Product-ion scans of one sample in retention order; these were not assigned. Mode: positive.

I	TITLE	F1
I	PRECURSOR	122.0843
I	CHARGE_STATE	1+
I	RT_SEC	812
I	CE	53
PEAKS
122.0845 ... 15
105.0699 ... 28
103.0544 ... 4
95.0490 ... 5
79.0544 ... 5
75.0757 ... 100
57.9192 ... 2
//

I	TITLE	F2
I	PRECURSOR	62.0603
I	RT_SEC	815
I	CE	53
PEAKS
62.0603 ... 100
56.3126 ... 6
//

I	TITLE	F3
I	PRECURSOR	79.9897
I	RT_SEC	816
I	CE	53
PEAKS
73.3585 ... 92
67.6202 ... 100
55.8629 ... 99
52.8766 ... 93
51.4632 ... 83
//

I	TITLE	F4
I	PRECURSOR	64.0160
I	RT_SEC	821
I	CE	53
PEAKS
64.0184 ... 100
53.9134 ... 41
53.3551 ... 39
52.1312 ... 41
//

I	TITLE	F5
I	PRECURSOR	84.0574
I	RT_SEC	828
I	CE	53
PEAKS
81.8195 ... 39
71.7688 ... 48
67.8504 ... 44
60.5569 ... 41
56.0499 ... 100
50.3543 ... 38
//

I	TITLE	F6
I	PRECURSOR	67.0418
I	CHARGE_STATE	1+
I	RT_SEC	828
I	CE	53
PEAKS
56.5518 ... 87
51.1199 ... 100
//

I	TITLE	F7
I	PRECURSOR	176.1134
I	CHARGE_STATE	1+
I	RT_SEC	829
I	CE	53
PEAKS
129.1047 ... 100
111.0811 ... 37
101.0693 ... 8
70.0652 ... 6
53.9202 ... 6
//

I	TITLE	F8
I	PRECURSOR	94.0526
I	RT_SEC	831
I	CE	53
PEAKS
87.0545 ... 100
84.9085 ... 92
52.0189 ... 88
//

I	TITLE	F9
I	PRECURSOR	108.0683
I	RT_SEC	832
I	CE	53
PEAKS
94.8627 ... 44
62.9998 ... 100
//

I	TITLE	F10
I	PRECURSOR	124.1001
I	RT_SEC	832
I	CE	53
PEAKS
92.0028 ... 11
83.0606 ... 14
81.0528 ... 10
77.0913 ... 100
59.0679 ... 33
//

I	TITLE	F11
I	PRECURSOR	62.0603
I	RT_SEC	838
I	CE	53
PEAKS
62.0603 ... 100
57.4286 ... 4
56.7737 ... 4
51.1983 ... 4
//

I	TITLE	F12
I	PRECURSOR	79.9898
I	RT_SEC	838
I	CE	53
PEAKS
74.3126 ... 88
72.6973 ... 100
53.0023 ... 83
//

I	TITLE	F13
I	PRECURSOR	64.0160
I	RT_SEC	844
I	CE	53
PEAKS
64.0183 ... 100
57.5739 ... 73
50.8171 ... 71
//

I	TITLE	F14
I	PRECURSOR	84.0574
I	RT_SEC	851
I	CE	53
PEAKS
62.0109 ... 44
56.9726 ... 47
56.0499 ... 100
//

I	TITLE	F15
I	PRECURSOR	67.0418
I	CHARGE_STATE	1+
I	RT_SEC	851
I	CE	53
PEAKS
67.0417 ... 100
57.2347 ... 67
51.2174 ... 62
//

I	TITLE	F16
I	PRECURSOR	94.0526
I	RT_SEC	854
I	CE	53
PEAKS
81.3179 ... 92
78.4146 ... 100
59.4617 ... 75
54.2347 ... 85
52.0187 ... 92
//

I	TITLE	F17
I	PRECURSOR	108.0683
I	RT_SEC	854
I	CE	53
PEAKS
92.0043 ... 64
72.8829 ... 45
72.0806 ... 51
62.9999 ... 100
//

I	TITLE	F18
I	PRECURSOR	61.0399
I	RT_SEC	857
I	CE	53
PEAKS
61.0399 ... 100
50.5915 ... 12
//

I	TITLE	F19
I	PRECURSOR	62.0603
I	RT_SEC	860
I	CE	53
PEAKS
62.0603 ... 100
56.1196 ... 4
54.4196 ... 4
//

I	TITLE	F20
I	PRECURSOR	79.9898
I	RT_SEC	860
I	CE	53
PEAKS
69.0522 ... 100
//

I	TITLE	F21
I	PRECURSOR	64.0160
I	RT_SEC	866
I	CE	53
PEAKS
64.0182 ... 100
52.3037 ... 32
//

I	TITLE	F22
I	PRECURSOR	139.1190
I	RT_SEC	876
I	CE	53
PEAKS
121.0400 ... 9
116.9061 ... 8
92.1103 ... 100
89.9090 ... 8
74.0867 ... 11
//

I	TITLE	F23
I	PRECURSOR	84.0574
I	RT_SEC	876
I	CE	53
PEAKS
82.1047 ... 79
56.0498 ... 100
55.9349 ... 76
//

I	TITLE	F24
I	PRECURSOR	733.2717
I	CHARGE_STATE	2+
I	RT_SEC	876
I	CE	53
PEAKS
1326.7936 ... 2
1320.6527 ... 2
1120.4426 ... 2
1099.3948 ... 6
916.3351 ... 6
780.4741 ... 2
775.0007 ... 2
733.2720 ... 57
656.5480 ... 2
550.2062 ... 38
367.1374 ... 20
198.0911 ... 3
184.0734 ... 100
124.9999 ... 44
104.1070 ... 59
//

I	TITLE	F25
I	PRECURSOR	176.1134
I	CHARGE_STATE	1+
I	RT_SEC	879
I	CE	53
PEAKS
151.0482 ... 5
129.1048 ... 100
111.0812 ... 36
92.0030 ... 10
89.0987 ... 6
//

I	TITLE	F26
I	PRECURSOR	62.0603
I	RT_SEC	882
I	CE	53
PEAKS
62.0603 ... 100
55.6666 ... 5
//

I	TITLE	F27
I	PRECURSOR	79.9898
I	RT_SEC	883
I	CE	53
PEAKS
67.9067 ... 100
60.2527 ... 88
53.0221 ... 83
//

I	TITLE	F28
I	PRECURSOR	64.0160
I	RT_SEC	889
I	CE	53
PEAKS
64.0183 ... 100
58.7429 ... 79
//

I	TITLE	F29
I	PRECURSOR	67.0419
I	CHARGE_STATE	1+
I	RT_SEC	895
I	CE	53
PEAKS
55.7939 ... 100
//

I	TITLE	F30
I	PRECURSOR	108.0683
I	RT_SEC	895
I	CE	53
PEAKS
73.0733 ... 32
62.9998 ... 100
//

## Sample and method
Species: Mus musculus
Acquired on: Thermo Q Exactive Orbitrap
Time: 4 h after injection
Material: duodenum intestinal content
Treatment: vehicle (saline)
This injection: chromatography: HILIC; Merck SeQuant ZIC-HILIC (150 x 2.1 mm, 5 µm); sample source: Intestinal content; treatment group: Vehicle
Title: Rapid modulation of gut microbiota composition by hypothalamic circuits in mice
